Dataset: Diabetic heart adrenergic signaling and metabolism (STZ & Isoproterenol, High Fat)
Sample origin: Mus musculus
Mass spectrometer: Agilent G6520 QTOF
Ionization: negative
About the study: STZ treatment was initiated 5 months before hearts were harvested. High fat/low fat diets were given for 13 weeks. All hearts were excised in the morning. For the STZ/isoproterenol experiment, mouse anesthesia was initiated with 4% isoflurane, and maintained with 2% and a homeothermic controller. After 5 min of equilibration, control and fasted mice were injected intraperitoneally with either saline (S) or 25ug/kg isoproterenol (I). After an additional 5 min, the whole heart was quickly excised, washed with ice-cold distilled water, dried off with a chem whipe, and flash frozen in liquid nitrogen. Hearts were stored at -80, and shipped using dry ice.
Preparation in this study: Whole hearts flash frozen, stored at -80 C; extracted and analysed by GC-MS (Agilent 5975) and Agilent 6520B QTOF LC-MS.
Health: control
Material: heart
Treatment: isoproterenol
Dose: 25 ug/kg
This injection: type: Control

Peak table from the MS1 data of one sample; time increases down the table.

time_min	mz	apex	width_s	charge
12.55	426.700	9.3e2	9	-
12.55	205.068	8.5e2	11	-
12.57	307.050	1.6e3	10	-
12.57	405.139	1.2e3	100	-
12.57	489.254	1.0e3	25	-
12.58	307.054	1.7e3	7	-
12.60	370.737	1.2e3	34	-
12.60	792.530	1.2e3	41	-
12.60	94.974	9.9e2	61	-
12.60	134.927	9.2e2	12	-
12.60	286.794	8.5e2	27	-
12.61	282.239	9.3e2	8	-
12.63	342.808	1.6e3	83	-
12.63	114.918	1.5e3	96	-
12.65	368.738	2.2e3	67	-
12.65	165.029	1.6e3	11	-
12.65	260.866	1.3e3	66	-
12.65	327.215	9.6e2	42	-
12.65	828.959	8.5e2	145	-
12.66	276.839	3.0e3	73	-
12.66	112.888	1.1e3	104	-
12.66	232.826	8.4e2	68	-
12.68	225.086	3.0e3	27	1
12.71	192.945	1.1e3	55	-
12.71	360.777	9.0e2	31	-
12.73	296.803	1.9e3	82	-
12.73	180.940	1.2e3	44	-
12.73	140.929	7.9e2	83	-
12.75	294.806	3.7e3	96	-
12.75	180.943	1.1e3	11	-
12.75	326.828	8.0e2	24	-
12.76	863.435	9.2e2	104	-
12.78	441.113	3.5e3	118	-
12.78	222.873	1.6e3	81	-
12.78	352.766	1.5e3	89	-
12.80	156.980	3.3e3	81	-
12.81	308.083	2.1e3	10	-
12.81	304.761	1.2e3	45	-
12.81	230.899	1.2e3	83	-
12.81	336.800	9.2e2	9	-
12.83	114.972	1.7e3	92	-
12.83	416.743	1.0e3	20	-
12.83	529.267	1.0e3	33	-
12.86	238.847	2.7e3	85	-
12.86	228.835	1.7e3	83	-
12.86	350.769	1.5e3	90	-
12.86	172.991	1.3e3	23	-
12.88	278.833	2.1e3	117	-
12.88	230.832	1.5e3	79	-
12.88	490.674	7.9e2	50	-
12.90	310.780	2.8e3	77	-
12.90	334.808	1.0e3	22	-
12.90	336.797	8.8e2	10	-
12.91	433.275	9.6e2	49	-
12.91	252.878	8.2e2	5	-
12.91	386.709	7.9e2	30	-
12.93	443.112	1.7e3	114	-
12.93	416.740	1.1e3	45	-
12.95	290.071	1.5e3	11	-
12.95	337.061	9.9e2	9	-
12.95	911.521	8.9e2	42	-
12.96	358.782	2.1e3	91	-
12.96	635.179	9.4e2	8	-
12.96	180.941	8.9e2	43	-
12.98	196.910	1.2e3	28	-
12.98	426.699	8.9e2	26	-
13.00	374.757	1.6e3	63	-
13.00	248.962	7.9e2	8	-
13.01	195.039	3.5e3	14	-
13.03	132.930	2.7e3	111	-
13.03	292.812	2.4e3	81	-
13.03	312.778	1.8e3	79	-
13.03	366.743	1.3e3	66	-
13.03	249.015	8.0e2	8	-
13.05	414.746	9.5e2	38	-
13.08	862.434	1.5e3	103	-
13.08	214.860	1.0e3	25	-
13.08	370.737	9.5e2	21	-
13.08	302.765	9.2e2	63	-
13.10	836.412	9.6e2	34	1
13.10	336.799	9.1e2	23	-
13.10	635.183	8.0e2	11	-
13.11	188.893	1.7e3	86	-
13.11	256.222	1.2e3	94	-
13.11	489.251	1.1e3	47	-
13.13	198.892	9.2e2	6	-
13.15	134.927	8.1e2	20	-
13.16	432.715	1.4e3	78	-
13.16	174.047	9.0e2	24	-
13.16	434.713	8.6e2	37	-
13.20	60.988	2.0e3	90	-
13.20	116.956	1.8e3	48	-
13.20	249.012	8.7e2	6	-
13.21	145.050	1.2e3	27	-
13.21	260.103	1.2e3	10	-
13.21	503.253	1.0e3	47	-
13.21	334.803	9.8e2	17	-
13.23	117.010	1.2e3	12	-
13.23	270.833	1.2e3	55	-
13.23	517.253	8.1e2	12	-
13.25	487.259	1.2e3	95	-
13.26	790.498	1.2e3	11	-
13.26	248.959	1.0e3	19	-
13.26	116.027	1.0e3	14	-
13.26	260.864	9.9e2	9	-
13.28	362.033	8.4e2	13	-
13.31	288.789	8.4e2	32	-
13.31	304.760	8.0e2	16	-
13.33	196.913	1.2e3	21	-
13.33	370.733	8.8e2	21	-
13.33	501.238	8.2e2	36	-
13.34	327.213	8.9e2	23	-
13.36	138.932	4.1e3	130	-
13.36	156.903	1.7e3	91	-
13.36	910.514	9.9e2	41	-
13.38	416.739	9.3e2	43	-
13.41	887.519	1.6e3	146	-
13.43	334.807	8.1e2	17	-
13.46	503.252	8.5e2	37	-
13.48	248.959	1.1e3	10	-
13.49	310.776	1.9e3	6	-
13.49	470.234	1.1e3	96	-
13.51	134.928	9.0e2	9	-
13.51	836.404	8.1e2	19	-
13.53	433.274	1.0e3	39	-
13.53	360.781	8.0e2	20	-
13.54	304.763	1.0e3	14	-
13.54	198.890	9.5e2	18	-
13.54	192.947	8.6e2	12	-
13.56	154.933	2.6e3	8	-
13.56	72.964	1.5e3	84	-
13.58	260.866	1.1e3	29	-
13.58	248.961	9.0e2	8	-
13.63	276.839	2.0e3	23	-
13.63	247.028	1.2e3	37	-
13.64	352.765	1.2e3	24	-
13.68	911.527	9.2e2	39	-
13.69	828.961	1.0e3	44	-
13.71	310.778	1.7e3	13	-
13.73	222.874	1.2e3	14	-
13.73	390.112	9.0e2	18	-
13.73	214.859	8.7e2	11	-
13.73	204.962	8.2e2	9	-
13.74	333.044	2.2e3	9	-
13.74	196.908	1.0e3	16	-
13.76	368.737	1.1e3	12	-
13.76	357.089	8.4e2	10	-
13.76	230.834	8.2e2	8	-
13.78	168.013	1.6e3	8	-
13.79	280.221	1.1e3	83	-
13.83	433.276	9.4e2	18	-
13.84	461.247	8.7e2	10	-
13.86	275.935	9.9e2	8	-
13.86	301.864	9.5e2	9	-
13.86	347.873	9.4e2	7	-
13.86	283.898	8.8e2	8	-
13.88	227.933	3.9e3	9	-
13.88	307.883	2.7e3	8	-
13.88	291.909	2.3e3	10	-
13.88	245.903	2.2e3	10	-
13.88	251.975	1.6e3	10	-
13.88	436.876	1.2e3	7	-
13.88	365.843	1.1e3	6	-
13.88	309.885	8.4e2	6	-
13.89	209.965	3.7e3	10	-
13.89	346.971	2.9e3	8	-
13.89	267.947	2.2e3	13	-
13.89	379.919	1.0e3	10	-
13.91	473.995	2.6e3	7	-
13.91	189.977	2.3e3	11	-
13.91	511.952	1.9e3	5	-
13.91	205.950	1.6e3	9	-
13.91	309.015	1.2e3	7	-
13.91	458.023	1.1e3	7	-
13.91	549.912	9.3e2	4	-
13.91	517.954	9.2e2	7	-
13.91	191.972	9.2e2	8	-
13.91	211.958	8.7e2	7	-
13.91	837.360	8.0e2	7	-
13.92	380.919	1.4e3	8	-
13.92	495.978	1.4e3	7	-
13.92	229.930	1.3e3	12	-
13.92	965.583	1.0e3	9	1
13.94	394.932	1.4e3	9	-
13.94	531.972	9.5e2	7	-
13.96	360.984	3.2e3	5	-
13.96	525.967	2.0e3	5	-
13.96	323.029	1.6e3	7	-
13.96	509.992	1.6e3	7	-
13.96	547.948	1.5e3	6	-
13.96	488.010	1.0e3	7	-
13.97	539.983	2.1e3	7	-
13.97	599.916	1.2e3	4	-
13.99	561.964	1.9e3	8	-
13.99	524.008	1.6e3	8	-
13.99	545.986	1.2e3	8	-
14.01	979.603	1.2e3	11	-
14.02	337.046	2.9e3	9	-
14.02	553.993	1.9e3	5	1
14.02	437.057	8.4e2	21	-
